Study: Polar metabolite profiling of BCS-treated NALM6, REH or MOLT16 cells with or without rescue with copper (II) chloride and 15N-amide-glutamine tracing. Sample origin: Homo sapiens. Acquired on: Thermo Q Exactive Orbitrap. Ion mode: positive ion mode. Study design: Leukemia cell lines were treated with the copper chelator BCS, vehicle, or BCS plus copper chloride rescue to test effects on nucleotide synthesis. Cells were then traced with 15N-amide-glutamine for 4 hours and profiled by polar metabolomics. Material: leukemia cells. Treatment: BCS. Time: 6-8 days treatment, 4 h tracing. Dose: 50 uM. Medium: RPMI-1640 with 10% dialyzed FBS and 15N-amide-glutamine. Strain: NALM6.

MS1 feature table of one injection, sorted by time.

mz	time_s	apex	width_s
311.050	564	2.6e5	12
111.008	564	2.5e5	10
290.086	564	2.4e5	16
312.091	564	2.4e5	19
372.042	564	2.2e5	13
333.105	564	2.1e5	15
391.017	564	2.0e5	16
181.097	564	2.0e5	19
381.112	564	2.0e5	13
81.045	564	1.9e5	19
552.101	564	1.9e5	12
258.053	564	1.7e5	10
163.071	564	1.3e5	7
146.045	566	7.7e5	17
394.077	566	7.1e5	19
197.056	566	5.9e5	13
447.104	566	5.6e5	12
156.029	566	5.5e5	17
351.042	566	3.6e5	12
318.080	566	3.3e5	17
217.082	566	3.2e5	22
155.045	566	3.2e5	13
398.015	566	3.1e5	13
142.050	566	2.8e5	10
461.015	566	2.8e5	16
738.131	566	2.8e5	10
375.051	566	2.7e5	12
352.086	566	2.7e5	13
258.060	566	2.6e5	13
344.096	566	2.2e5	10
209.056	566	1.8e5	10
277.102	566	1.7e5	6
70.029	566	1.6e5	6
139.050	566	1.5e5	10
320.107	566	1.5e5	9
415.097	566	1.2e5	7
188.056	567	7.0e5	12
339.102	567	6.4e5	12
190.071	567	5.9e5	13
324.091	567	5.4e5	13
303.081	567	5.0e5	12
214.032	567	4.6e5	10
567.052	567	4.4e5	17
230.027	567	4.4e5	12
429.058	567	4.2e5	10
320.059	567	4.0e5	16
340.085	567	4.0e5	12
742.090	567	3.8e5	10
86.060	567	3.7e5	20
133.065	567	3.7e5	12
248.076	567	3.4e5	16
159.029	567	3.2e5	15
693.131	567	3.1e5	15
234.060	567	3.0e5	13
308.096	567	2.9e5	10
458.086	567	2.5e5	13
127.039	567	2.4e5	13
430.062	567	2.4e5	13
323.060	567	2.3e5	9
342.101	567	2.0e5	12
319.062	567	2.0e5	15
222.097	567	1.9e5	10
261.059	567	1.7e5	12
289.053	567	1.6e5	10
223.092	567	1.6e5	13
385.068	567	1.5e5	7
137.071	567	1.5e5	15
262.102	567	1.4e5	6
205.082	567	1.4e5	12
272.042	567	1.3e5	6
287.086	567	1.2e5	10
134.045	567	9.9e4	10
275.086	569	8.3e5	15
173.056	569	7.4e5	13
178.071	569	6.9e5	12
393.102	569	6.8e5	15
537.042	569	6.5e5	16
264.070	569	5.8e5	19
206.066	569	5.8e5	10
221.077	569	5.3e5	12
433.107	569	5.2e5	12
213.048	569	5.0e5	9
160.061	569	4.7e5	12
301.052	569	4.3e5	9
345.041	569	4.2e5	9
164.055	569	3.9e5	9
249.071	569	3.3e5	10
176.055	569	3.2e5	9
214.071	569	2.6e5	17
195.077	569	2.5e5	10
249.118	569	2.5e5	25
259.092	569	2.3e5	12
433.092	569	2.1e5	13
189.051	569	2.1e5	10
364.096	569	2.1e5	7
415.082	569	2.0e5	10
252.071	569	1.7e5	10
167.045	569	1.6e5	12
216.050	569	1.6e5	9
298.052	569	1.5e5	7
384.088	569	1.5e5	12
216.087	569	1.4e5	7
235.092	569	1.4e5	12
287.036	569	1.4e5	6
190.082	569	1.2e5	7
344.057	569	1.2e5	6
290.097	570	5.9e5	12
316.063	570	5.0e5	12
172.061	570	4.4e5	15
466.098	570	2.4e5	7
342.041	570	1.9e5	9
187.024	570	1.6e5	12
408.092	570	1.3e5	10
351.102	570	1.3e5	12
90.091	570	1.1e5	7
148.052	572	7.8e5	16
155.043	572	6.2e5	6
507.113	572	6.0e5	7
369.052	572	5.1e5	13
281.060	572	4.8e5	31
148.084	572	3.8e5	9
148.107	572	2.6e5	19
332.077	572	2.6e5	19
285.069	572	2.6e5	10
148.040	572	2.1e5	15
298.038	572	1.5e5	17
146.165	573	4.4e5	22
148.049	573	4.3e5	6
346.061	573	2.6e5	17
364.122	573	2.4e5	32
371.040	573	2.3e5	16
101.060	573	2.1e5	9
80.049	573	1.8e5	44
221.003	573	1.3e5	9
130.066	573	1.2e5	13
338.118	575	8.1e5	10
100.112	575	6.3e5	51
391.097	575	4.4e5	16
368.089	575	3.7e5	9
192.025	575	3.1e5	13
509.160	575	2.3e5	6
89.055	575	2.2e5	13
107.066	575	1.7e5	13
85.028	576	5.9e5	22
479.130	576	2.8e5	10
232.092	576	2.8e5	20
75.031	576	2.5e5	10
240.107	576	1.8e5	13
200.184	576	1.6e5	42
130.090	576	1.6e5	15
290.239	576	1.4e5	47
317.081	578	5.4e5	10
198.051	578	4.7e5	10
295.112	578	4.1e5	13
170.043	578	3.2e5	13
86.096	578	2.6e5	7
158.165	578	2.1e5	45
153.071	578	2.1e5	15
194.085	578	1.5e5	42
309.226	578	1.4e5	51
89.071	578	1.2e5	54
110.057	579	7.5e5	16
222.029	579	4.5e5	12
384.113	579	4.0e5	13
399.128	579	3.1e5	12
446.067	579	2.5e5	12
79.043	579	2.0e5	12
421.109	579	1.9e5	12
389.119	579	1.6e5	12
185.071	580	8.4e5	15
238.044	580	5.6e5	13
156.042	580	4.2e5	19
516.152	580	3.5e5	13
538.135	580	3.3e5	10
410.072	580	1.9e5	18
237.108	580	1.9e5	28
212.165	580	1.7e5	567
222.097	580	1.5e5	15
71.073	580	1.4e5	6
118.079	582	5.4e5	100
96.044	582	4.1e5	20
298.095	582	2.9e5	13
126.055	582	2.6e5	25
110.071	582	2.5e5	33
219.097	582	2.2e5	16
202.071	582	1.5e5	15
353.106	582	1.3e5	7
123.081	582	9.2e4	22
119.086	583	3.7e5	439
86.096	583	3.0e5	7
173.201	583	1.8e5	186
145.050	583	1.4e5	15
128.071	583	1.4e5	31
184.089	585	2.4e5	6
604.060	585	2.3e5	10
340.026	585	2.0e5	15
164.085	585	1.8e5	41
174.076	585	1.7e5	25
71.073	585	1.3e5	13
350.070	586	6.5e5	18
368.080	586	3.9e5	13
710.113	586	3.1e5	10
285.068	586	2.1e5	10
247.139	586	1.9e5	13
113.071	586	1.7e5	18
145.069	586	1.7e5	15
208.081	586	1.4e5	32
421.334	586	1.4e5	39
127.050	586	1.3e5	53
265.091	586	1.1e5	12
457.302	586	1.0e5	16
377.165	586	1.0e5	31
691.133	588	2.4e5	10
407.080	588	1.4e5	18
234.097	588	1.2e5	29
194.118	588	1.1e5	20
259.092	588	9.0e4	10
187.081	588	7.9e4	7
164.080	588	7.6e4	9
345.104	589	3.2e5	12
150.128	589	1.4e5	35
616.167	589	1.2e5	12
100.039	589	9.4e4	9
136.061	591	6.1e5	10
584.144	591	5.0e5	25
378.067	591	2.6e5	10
92.046	591	2.0e5	15
176.103	591	1.6e5	10
199.144	591	1.5e5	64
151.097	591	1.3e5	15
837.138	591	1.3e5	9
461.358	591	9.1e4	12
157.061	591	8.3e4	12
245.076	592	3.0e5	32
699.059	592	2.0e5	12
460.203	592	1.6e5	20
444.378	592	1.4e5	36
170.118	592	1.2e5	38
184.045	592	1.1e5	7
328.123	592	9.9e4	18
116.034	592	9.0e4	12
184.066	594	6.6e5	25
560.077	594	3.8e5	13
376.097	594	3.8e5	15
543.027	594	2.9e5	18
315.079	594	2.4e5	16
361.086	594	2.2e5	76
367.003	594	1.2e5	26
119.090	594	1.2e5	25
377.081	594	1.1e5	10
364.072	594	1.0e5	12
115.123	594	8.8e4	25
437.091	595	6.2e5	19
214.071	595	3.6e5	25
311.068	595	2.9e5	7
376.025	595	2.7e5	13
530.055	595	2.6e5	20
239.148	595	2.5e5	579
399.249	595	2.4e5	556
309.078	595	2.0e5	12
479.087	595	2.0e5	19
263.075	595	2.0e5	29
227.066	595	1.8e5	16
272.999	595	1.8e5	12
306.057	595	1.7e5	9
126.266	595	1.4e5	12
357.038	595	1.3e5	10
177.033	595	1.3e5	13
244.081	595	1.3e5	23
475.094	595	1.1e5	10
941.146	595	1.0e5	9
367.015	597	6.8e5	13
190.047	597	6.2e5	13
454.118	597	5.8e5	19
677.077	597	4.2e5	12
353.019	597	4.1e5	12
336.139	597	3.0e5	15
356.085	597	2.7e5	12
279.081	597	2.2e5	15
90.091	597	2.0e5	42
871.070	597	2.0e5	12
375.001	597	1.8e5	15
981.137	597	1.6e5	16
137.071	597	1.4e5	16
184.055	597	1.3e5	10
663.451	597	1.2e5	19
364.062	597	1.2e5	12
476.114	597	1.1e5	12
155.011	598	4.7e5	13
250.998	598	4.3e5	19
214.047	598	2.8e5	13
238.092	598	2.8e5	31
176.962	598	1.7e5	16
213.087	598	9.2e4	19
237.163	598	9.2e4	16
310.112	599	3.8e5	34
330.064	599	3.0e5	13
405.000	599	2.2e5	15
210.977	599	1.5e5	10
245.065	599	1.4e5	25
218.079	599	1.4e5	16
189.196	599	1.4e5	34
350.087	599	1.3e5	19
128.107	599	1.2e5	38
438.095	599	1.2e5	19
229.199	599	1.2e5	29
346.086	599	1.0e5	12
315.173	599	9.2e4	18
196.061	601	6.3e5	20
321.044	601	5.1e5	16
338.083	601	5.1e5	13
489.114	601	4.9e5	15
346.069	601	3.5e5	13
378.149	601	2.6e5	19
277.054	601	2.5e5	18
388.997	601	2.2e5	16
397.068	601	2.0e5	19
243.060	601	2.0e5	12
180.066	601	1.9e5	18
187.024	601	1.8e5	20
561.010	601	1.8e5	10
216.086	601	1.7e5	32
272.979	601	1.6e5	10
128.144	601	1.2e5	32
277.102	601	1.1e5	38
242.175	601	1.0e5	20
424.108	601	9.6e4	18
602.156	602	5.3e5	16
413.063	602	1.7e5	19
163.133	602	1.6e5	576
216.985	602	1.5e5	23
258.079	602	1.5e5	36
196.007	602	1.4e5	12
270.102	602	1.4e5	38
341.062	604	5.6e5	15
280.101	604	3.6e5	35
74.024	604	2.7e5	10
162.055	604	2.0e5	22
448.047	604	1.8e5	16
143.034	604	1.4e5	12
97.028	604	1.4e5	6
147.092	604	1.3e5	23
369.052	604	1.3e5	12
228.232	604	1.1e5	26
215.102	604	1.1e5	25
245.193	604	1.0e5	12
455.121	604	9.7e4	15
339.068	604	9.4e4	9
136.039	604	6.5e4	10
177.087	605	3.3e5	23
277.149	605	2.1e5	13
622.029	605	9.2e4	7
261.059	605	8.6e4	23
198.076	605	8.5e4	10
760.578	607	1.8e5	45
491.032	607	1.4e5	12
431.074	607	1.4e5	19
270.044	607	1.1e5	15
172.072	607	1.1e5	26
276.089	607	1.1e5	20
314.051	607	1.1e5	10
232.093	607	1.0e5	18
460.073	608	4.5e5	34
499.063	608	3.4e5	20
259.092	608	2.1e5	26
487.140	608	1.4e5	12
298.044	608	9.6e4	7
438.135	608	9.4e4	10
214.032	608	9.2e4	22
166.081	610	7.5e5	15
338.036	610	6.0e5	13
212.043	610	4.9e5	12
321.052	610	4.4e5	16
315.058	610	2.6e5	15
166.057	610	2.6e5	13
166.014	610	2.4e5	9
97.028	610	1.7e5	13
150.027	610	1.6e5	567
86.060	610	1.5e5	42
102.128	610	1.2e5	101
178.123	610	9.4e4	23
608.089	611	6.6e5	15
450.018	611	4.1e5	17
74.024	611	3.6e5	12
481.119	611	3.4e5	12
148.056	611	1.9e5	20
642.029	611	1.6e5	16
423.125	611	1.5e5	22
630.067	611	1.3e5	9
88.039	611	1.3e5	22
273.118	611	1.2e5	13
450.004	611	9.6e4	9
198.149	611	9.4e4	31
452.011	611	9.0e4	7
71.013	611	7.5e4	12
72.044	613	6.4e5	12
384.093	613	4.7e5	15
352.099	613	3.4e5	15
610.081	613	2.3e5	13
131.118	613	2.3e5	26
